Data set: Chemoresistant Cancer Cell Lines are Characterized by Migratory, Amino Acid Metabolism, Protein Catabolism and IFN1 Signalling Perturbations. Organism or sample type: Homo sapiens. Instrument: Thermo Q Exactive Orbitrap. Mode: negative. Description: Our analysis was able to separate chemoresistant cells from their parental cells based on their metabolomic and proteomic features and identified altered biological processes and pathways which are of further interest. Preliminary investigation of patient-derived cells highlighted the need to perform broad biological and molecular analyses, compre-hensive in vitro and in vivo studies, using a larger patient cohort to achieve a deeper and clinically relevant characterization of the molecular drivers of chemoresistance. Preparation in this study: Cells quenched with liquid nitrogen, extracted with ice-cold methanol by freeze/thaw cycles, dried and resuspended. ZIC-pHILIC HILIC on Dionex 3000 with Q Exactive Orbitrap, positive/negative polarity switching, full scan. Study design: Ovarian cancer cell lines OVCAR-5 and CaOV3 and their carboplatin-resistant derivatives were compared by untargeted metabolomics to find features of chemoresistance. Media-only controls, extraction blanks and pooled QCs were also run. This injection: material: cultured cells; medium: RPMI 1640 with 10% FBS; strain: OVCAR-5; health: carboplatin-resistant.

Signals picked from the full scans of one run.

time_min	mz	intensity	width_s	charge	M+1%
0.18	205.8116	4.2e5	78	-	-
0.18	203.8140	3.6e5	9	-	-
0.18	185.1052	2.3e5	7	-	-
0.21	205.8161	3.5e5	75	-	-
0.22	89.0242	1.4e6	5	-	-
0.33	296.7974	2.6e5	52	-	-
0.33	205.8056	2.6e5	10	-	-
0.47	205.8056	2.6e5	10	-	-
0.47	294.8193	2.3e5	5	-	-
0.51	319.6981	2.2e5	65	-	-
0.56	205.8669	6.2e5	15	-	-
0.56	203.8141	3.7e5	36	-	-
0.60	203.8187	2.3e5	23	-	-
0.66	205.8057	2.6e5	5	-	-
0.68	89.0242	1.5e6	27	-	-
0.69	334.6572	2.4e5	118	-	-
0.81	89.0242	1.4e6	15	-	-
0.94	205.8057	2.3e5	5	-	-
1.06	481.5959	2.4e5	9	-	-
1.09	203.8141	3.7e5	40	-	-
1.22	205.7991	2.3e5	7	-	-
1.25	94.9804	3.9e5	20	-	-
1.29	203.8186	2.3e5	14	-	-
1.36	203.7983	3.0e5	10	-	-
1.39	205.7955	3.8e5	11	-	-
1.39	294.7027	2.4e5	8	-	-
1.39	294.8183	2.2e5	13	-	-
1.50	296.7974	2.8e5	39	-	-
1.56	205.8116	4.4e5	5	-	-
1.62	203.8595	2.3e5	7	-	-
1.67	89.0242	1.5e6	90	-	-
1.67	390.6656	2.3e5	82	-	-
1.73	205.8058	2.3e5	11	-	-
1.76	205.8002	2.2e5	8	-	-
1.83	96.9695	5.5e5	67	-	-
1.89	205.8057	2.7e5	46	-	-
1.95	203.8023	2.4e5	14	-	-
2.01	205.8479	3.8e5	10	-	-
2.05	203.8186	2.5e5	29	-	-
2.06	205.7997	2.4e5	15	-	-
2.08	205.8161	3.1e5	66	-	-
2.11	94.9804	4.9e5	66	-	-
2.14	205.8116	4.3e5	78	-	-
2.15	203.8141	3.8e5	33	-	-
2.24	168.0497	2.4e5	13	-	-
2.26	312.6981	2.8e5	24	-	-
2.44	203.8007	2.8e5	6	-	-
2.46	203.8688	6.3e5	8	-	-
2.46	205.8670	5.9e5	8	-	-
2.56	203.8185	2.8e5	9	-	-
2.56	294.8188	2.4e5	6	-	-
2.62	205.8578	2.3e5	24	-	-
2.68	205.8055	2.4e5	10	-	-
2.71	392.7242	4.5e5	139	-	-
2.71	248.8191	2.7e5	5	-	-
2.73	205.7998	3.6e5	5	-	-
2.81	205.8671	6.2e5	19	-	-
2.82	203.8140	3.5e5	13	-	-
2.85	89.0242	1.4e6	14	-	-
2.88	203.8015	3.4e5	9	-	-
2.90	371.2179	3.8e5	97	-	-
2.93	96.9695	4.5e5	22	-	-
2.96	288.1563	2.4e5	36	-	-
2.97	741.4985	2.8e5	10	-	-
2.99	865.4993	6.2e5	7	1	57
2.99	793.5003	4.3e5	7	1	53
2.99	791.4821	3.0e5	6	-	-
2.99	795.5147	2.6e5	8	-	-
3.00	745.5009	1.6e6	8	-	-
3.00	287.1425	8.3e5	12	2	42
3.00	332.1741	4.0e5	7	-	-
3.00	666.0597	2.9e5	7	-	-
3.00	800.5461	2.5e5	5	-	-
3.02	747.5162	1.8e6	9	-	-
3.02	280.1349	6.8e5	9	-	-
3.02	771.5154	6.4e5	9	-	-
3.02	499.3784	3.8e5	8	-	-
3.02	547.2613	2.8e5	8	-	-
3.02	769.5015	2.6e5	5	-	-
3.02	909.5463	2.6e5	6	-	-
3.03	230.7659	2.2e6	12	-	-
3.03	236.7584	1.0e6	11	-	-
3.03	272.1192	9.4e5	11	2	26
3.03	571.1794	5.0e5	9	1	40
3.03	732.4812	4.4e5	9	1	42
3.03	583.5240	3.3e5	8	-	-
3.03	810.5266	3.1e5	6	-	-
3.03	489.2767	3.0e5	8	-	-
3.03	551.4299	2.7e5	7	-	-
3.03	791.5382	2.7e5	8	-	-
3.03	95.7303	2.4e5	6	-	-
3.03	365.3414	2.3e5	7	-	-
3.05	561.5619	2.1e6	29	-	-
3.05	565.5583	1.6e6	28	-	-
3.05	885.5473	1.2e6	8	1	42
3.05	883.5328	1.0e6	9	1	52
3.05	652.4923	9.3e5	13	-	-
3.05	746.5070	7.2e5	12	-	-
3.05	581.5261	5.3e5	8	-	-
3.05	465.3045	4.8e5	7	-	-
3.05	889.5783	4.4e5	5	-	-
3.05	911.5633	3.5e5	5	-	-
3.05	393.7670	3.3e5	4	-	-
3.05	901.5418	3.2e5	7	-	-
3.05	379.7526	2.9e5	6	-	-
3.05	812.5422	2.7e5	6	-	-
3.05	421.2259	2.6e5	5	-	-
3.05	814.5583	2.6e5	5	-	-
3.05	745.4293	2.3e5	5	-	-
3.06	563.5601	2.6e6	28	-	-
3.06	788.5421	2.3e6	9	1	39
3.06	760.5114	1.7e6	8	1	41
3.06	833.5167	1.7e6	8	1	63
3.06	758.4958	1.0e6	7	1	50
3.06	494.5919	9.9e5	14	-	-
3.06	887.5606	6.4e5	9	1	55
3.06	559.5641	5.6e5	22	-	-
3.06	859.5324	5.2e5	8	1	63
3.06	656.4885	4.6e5	9	-	-
3.08	274.1258	1.2e6	13	2	31
3.08	748.5223	8.2e5	14	-	-
3.08	650.4949	6.2e5	15	-	-
3.08	392.7607	4.8e5	8	2	50
3.08	367.3577	4.7e5	8	-	-
3.08	743.4233	4.2e5	7	-	-
3.08	772.5189	4.0e5	10	-	-
3.08	579.5283	3.4e5	10	-	-
3.08	808.5105	3.3e5	7	-	-
3.08	467.3040	2.7e5	4	-	-
3.08	321.2095	2.3e5	4	-	-
3.09	259.1110	1.1e6	16	-	-
3.09	138.8599	5.3e5	15	-	-
3.09	1175.7759	5.1e5	6	1	77
3.09	655.4206	4.1e5	5	-	-
3.09	187.8578	2.4e5	4	-	-
3.11	368.2877	1.3e6	24	-	-
3.11	490.5956	1.1e6	40	-	-
3.11	654.4905	7.7e5	11	-	-
3.11	313.0782	3.6e5	4	-	-
3.11	481.6285	2.7e5	11	-	-
3.12	374.7316	1.3e6	17	-	-
3.12	475.2890	4.3e5	7	-	-
3.12	218.8279	4.2e5	10	-	-
3.12	456.6622	3.2e5	8	-	-
3.12	224.8020	3.0e5	5	-	-
3.15	535.2821	1.9e6	12	1	29
3.15	363.0456	1.8e6	9	-	-
3.15	305.7627	1.7e6	14	-	-
3.15	365.0432	1.6e6	10	-	-
3.15	287.7971	1.5e6	21	-	-
3.15	392.6976	1.1e6	11	-	-
3.15	376.7294	1.0e6	24	-	-
3.15	203.8686	9.1e5	21	-	-
3.15	407.6562	7.0e5	21	-	-
3.15	398.3267	6.5e5	15	-	-
3.15	465.6625	5.9e5	5	-	-
3.15	722.5104	4.9e5	6	-	-
3.15	307.7606	4.1e5	14	-	-
3.17	764.5142	9.1e5	13	-	-
3.18	265.1002	2.3e6	14	-	-
3.18	283.2115	2.0e6	14	-	-
3.18	309.1731	1.5e6	20	-	-
3.18	943.6502	1.4e6	19	1	57
3.20	283.3227	1.7e6	12	-	-
3.20	359.3066	1.0e6	28	-	-
3.20	205.8670	9.8e5	19	-	-
3.21	95.9521	2.0e6	11	-	-
3.21	283.3146	1.4e6	7	-	-
3.21	491.3157	1.0e6	17	-	-
3.21	353.1999	8.0e5	7	-	-
3.21	439.2313	7.3e5	5	-	-
3.23	641.5711	2.1e6	14	1	60
3.23	309.2797	7.0e5	13	-	-
3.24	715.6076	2.3e6	16	-	-
3.24	265.1857	2.1e6	14	-	-
3.24	89.0242	1.7e6	72	-	-
3.24	472.0928	1.1e6	15	-	-
3.24	297.2796	4.7e5	11	-	-
3.26	363.7331	8.3e5	22	-	-
3.26	470.0942	8.0e5	9	-	-
3.26	92.0673	6.7e5	25	-	-
3.27	283.3063	1.6e6	30	-	-
3.27	403.3042	1.5e6	14	-	-
3.27	391.2881	9.5e5	17	-	-
3.27	298.1559	7.7e5	14	-	-
3.29	418.3168	2.0e6	25	-	-
3.29	595.4236	1.9e6	11	1	34
3.29	848.5919	1.1e6	9	-	-
3.29	532.9942	9.6e5	9	-	-
3.29	96.9564	9.3e5	11	-	-
3.29	157.1232	6.6e5	17	-	-
3.30	659.5454	1.6e6	22	-	-
3.30	394.6953	9.3e5	48	-	-
3.30	844.5689	9.2e5	33	-	-
3.30	790.5230	6.7e5	17	-	-
3.30	446.0594	6.5e5	4	-	-
3.30	267.2326	6.0e5	5	-	-
3.32	585.5091	2.5e6	11	1	44
3.32	279.2325	2.1e6	20	-	-
3.32	819.5580	1.9e6	58	-	-
3.32	442.0634	1.2e6	10	-	-
3.32	270.2515	1.1e6	18	-	-
3.32	326.9734	9.9e5	8	-	-
3.32	802.2183	8.6e5	14	-	-
3.32	764.5065	7.6e5	33	-	-
3.33	253.2170	1.9e6	17	-	-
3.33	341.3053	1.6e6	16	-	-
3.33	367.7293	1.2e6	19	-	-
3.33	331.2755	1.1e6	12	-	-
3.33	371.2787	1.0e6	14	-	-
3.35	297.2432	2.5e6	24	-	-
3.35	255.2547	2.3e6	9	-	-
3.35	315.2900	1.5e6	29	-	-
3.35	95.9520	1.3e6	5	-	-
3.35	444.0614	1.0e6	11	-	-
3.35	409.2011	9.2e5	37	-	-
3.36	255.2689	2.4e6	26	-	-
3.36	660.5492	9.1e5	5	-	-
3.38	793.5412	1.5e6	22	-	-
3.38	716.6109	1.1e6	24	-	-
3.38	283.2220	9.7e5	9	-	-
3.38	357.7842	7.6e5	18	-	-
3.38	203.8437	6.9e5	15	-	-
3.38	100.9853	5.4e5	9	-	-
3.39	255.2766	2.2e6	10	-	-
3.39	248.0796	2.0e6	16	-	-
3.39	255.1963	1.9e6	18	-	-
3.39	255.1802	1.8e6	7	-	-
3.39	688.5803	1.5e6	20	-	-
3.39	299.2588	1.4e6	20	-	-
3.39	283.2036	1.3e6	10	-	-
3.39	269.2115	1.1e6	19	-	-
3.39	375.2711	9.5e5	19	-	-
3.39	301.2378	9.1e5	23	-	-
3.39	225.1853	8.5e5	11	-	-
3.39	392.6974	8.2e5	43	-	-
3.39	112.9854	6.3e5	31	-	-
3.39	192.1106	5.3e5	12	-	-
3.41	277.1802	2.5e6	11	-	-
3.41	271.2273	1.5e6	14	-	-
3.41	199.1337	1.2e6	13	-	-
3.42	205.1593	1.8e6	28	-	-
3.42	357.2825	1.6e6	7	-	-
3.42	848.5932	1.0e6	41	-	-
3.42	239.1282	8.0e5	6	-	-
3.44	213.1856	1.4e6	13	-	-
3.45	536.1489	8.5e5	8	-	-
3.47	255.2864	1.8e6	5	-	-
3.47	197.1544	6.7e5	9	-	-
3.47	372.7334	6.7e5	32	-	-
3.48	483.1934	1.6e6	13	-	-
3.48	485.1919	1.2e6	11	-	-
3.48	371.2983	1.2e6	11	-	-
3.48	388.3044	8.5e5	8	-	-
3.48	538.1474	8.3e5	10	-	-
3.48	236.1048	5.5e5	9	-	-
3.50	294.1787	2.3e6	11	-	-
3.50	694.5653	7.8e5	33	-	-
3.50	371.2182	7.4e5	19	-	-
3.50	794.5448	6.7e5	8	-	-
3.52	255.1880	2.2e6	11	-	-
3.52	288.1271	1.4e6	11	-	-
3.52	541.4466	1.2e6	8	-	-
3.52	301.2172	7.7e5	17	-	-
3.52	227.2130	7.3e5	18	-	-
3.52	660.5487	7.0e5	9	-	-
3.52	345.1485	5.6e5	5	-	-
3.52	263.0473	4.8e5	8	-	-
3.53	283.2121	1.2e6	7	-	-
3.53	377.2326	5.1e5	8	-	-
3.56	513.4144	1.6e6	9	1	45
3.56	667.5314	1.5e6	33	1	46
3.56	269.1387	7.3e5	5	-	-
3.58	696.5661	1.3e6	26	-	-
3.58	597.3035	1.2e6	11	-	-
3.58	713.5731	7.6e5	38	-	-
3.59	255.1813	1.3e6	5	-	-
3.59	130.0871	8.9e5	33	-	-
3.59	183.1071	8.6e5	8	-	-
3.59	211.1335	8.1e5	12	-	-
3.59	371.2788	7.2e5	14	-	-
3.59	138.8599	6.8e5	12	-	-
3.59	99.0813	6.5e5	13	-	-
3.59	463.6640	6.5e5	20	-	-
3.61	353.2328	9.8e5	15	-	-
3.62	169.1230	6.6e5	9	-	-
3.64	790.5225	5.9e5	24	-	-
3.64	761.5430	5.3e5	24	-	-
3.65	181.1231	1.4e6	12	-	-
3.65	240.9131	5.6e5	7	-	-
3.65	242.9101	4.6e5	5	-	-
3.67	723.5945	1.7e6	35	1	52
3.67	498.2889	1.3e6	14	-	-
3.67	253.1438	1.1e6	9	-	-
3.67	437.2337	1.1e6	8	-	-
3.67	372.7333	6.9e5	28	-	-
3.67	390.6996	5.3e5	22	-	-
3.67	716.6122	4.9e5	9	-	-
3.68	255.2842	1.2e6	11	-	-
3.68	283.3229	7.2e5	7	-	-
3.68	678.4982	4.8e5	25	-	-
3.68	215.1650	4.7e5	22	-	-
3.68	176.8678	3.4e5	8	-	-
3.70	238.1081	9.0e5	43	-	-
3.70	666.5349	4.3e5	7	-	-
3.71	695.5631	2.6e6	33	-	-
3.71	420.2960	8.8e5	44	-	-
3.71	652.4929	8.0e5	26	-	-
3.71	270.2518	5.0e5	14	-	-
3.71	439.2310	3.9e5	7	-	-
3.71	388.1548	3.3e5	8	-	-
3.73	465.6626	4.0e5	18	-	-
3.73	697.5687	3.9e5	7	-	-
3.74	283.2117	5.9e5	7	-	-
3.74	212.8613	5.6e5	17	-	-
3.74	456.6623	3.7e5	19	-	-
3.74	499.2923	3.6e5	5	-	-
3.76	100.9854	4.3e5	16	-	-
3.76	722.5987	3.9e5	7	-	-
3.76	187.1335	3.5e5	9	-	-
3.76	398.3274	3.5e5	14	-	-
3.77	210.8633	4.7e5	29	-	-
3.77	741.4963	4.4e5	20	-	-
3.77	433.1400	3.9e5	20	-	-
3.77	312.2990	3.5e5	8	-	-
3.79	457.1969	5.3e5	14	-	-
3.79	253.2171	4.1e5	11	-	-
3.79	143.0347	2.7e5	16	-	-
3.80	390.7256	5.0e5	23	-	-
3.82	217.0522	6.2e5	9	-	-
3.82	221.8113	4.4e5	14	-	-
3.83	431.9923	7.3e5	12	-	-
3.83	301.7941	5.8e5	26	-	-
3.83	200.1415	4.8e5	19	-	-
3.83	219.8635	3.8e5	15	-	-
3.85	384.6995	5.0e5	14	-	-
3.85	388.7281	3.8e5	14	-	-
3.85	129.0555	2.8e5	9	-	-
3.86	806.5910	5.3e5	15	-	-
3.88	413.0233	1.2e6	13	-	-
3.88	415.0214	7.4e5	9	-	-
3.88	236.7588	4.8e5	17	-	-
3.88	583.3443	4.4e5	10	-	-
3.88	427.1681	4.2e5	5	-	-
3.89	405.6587	2.6e6	29	-	-
3.89	476.6256	2.2e6	27	-	-
3.89	432.9869	2.1e6	12	1	32
3.89	301.7670	1.7e6	66	-	-
3.89	127.8970	1.5e6	31	-	-
3.89	561.5619	1.4e6	24	-	-
3.89	691.3989	1.2e6	14	1	48
3.89	494.5917	9.6e5	13	-	-
3.89	205.8669	8.0e5	30	-	-
3.89	203.8687	7.9e5	43	-	-
3.89	663.3676	6.3e5	12	-	-
3.89	559.5638	6.3e5	18	-	-
3.89	521.9196	6.0e5	10	-	-
3.89	519.9216	5.2e5	11	-	-
3.89	436.2821	4.4e5	17	-	-
3.89	785.4262	3.8e5	9	-	-
3.89	235.1700	3.1e5	7	-	-
3.91	232.7633	1.8e6	24	-	-
3.91	650.4957	8.5e5	9	-	-
3.91	496.5891	6.7e5	7	-	-
3.91	778.5590	5.4e5	13	-	-
3.91	729.1107	4.4e5	8	-	-
3.91	583.5250	4.1e5	7	-	-
3.91	248.0797	3.6e5	6	-	-
3.91	392.2649	3.2e5	14	-	-
3.91	171.0661	3.1e5	14	-	-
3.92	204.8376	5.2e5	23	-	-
3.92	766.5230	3.4e5	9	-	-
3.94	470.6311	1.5e6	29	-	-
3.94	230.7660	9.6e5	18	-	-
3.94	300.7580	4.7e5	22	-	-
3.94	303.7917	3.5e5	6	-	-
3.95	490.5952	1.4e6	13	-	-
3.95	478.6237	7.9e5	28	-	-
3.95	654.4908	6.4e5	14	-	-
3.95	454.6634	4.4e5	18	-	-
3.95	214.7975	4.2e5	16	-	-
3.95	206.8357	3.9e5	22	-	-
3.95	570.3768	3.4e5	11	-	-
3.97	565.5586	1.4e6	27	-	-
3.97	455.1986	5.3e5	25	-	-
3.97	386.6976	4.2e5	15	-	-
3.98	389.6908	8.8e5	17	-	-
3.98	295.7671	6.0e5	12	-	-
3.98	240.9129	4.9e5	13	-	-
3.98	557.3279	4.4e5	16	-	-
3.98	141.0919	2.9e5	6	-	-
4.00	742.5374	4.3e5	5	-	-
4.01	763.5586	9.1e5	40	-	-
4.01	163.0763	7.2e5	5	-	-
4.01	584.3551	6.3e5	21	-	-
4.03	209.8274	2.2e6	40	-	-
4.03	740.4961	1.4e6	43	-	-
4.03	234.7612	1.3e6	28	-	-
4.06	303.7649	2.4e6	70	-	-
4.07	202.5951	2.0e6	6	-	-
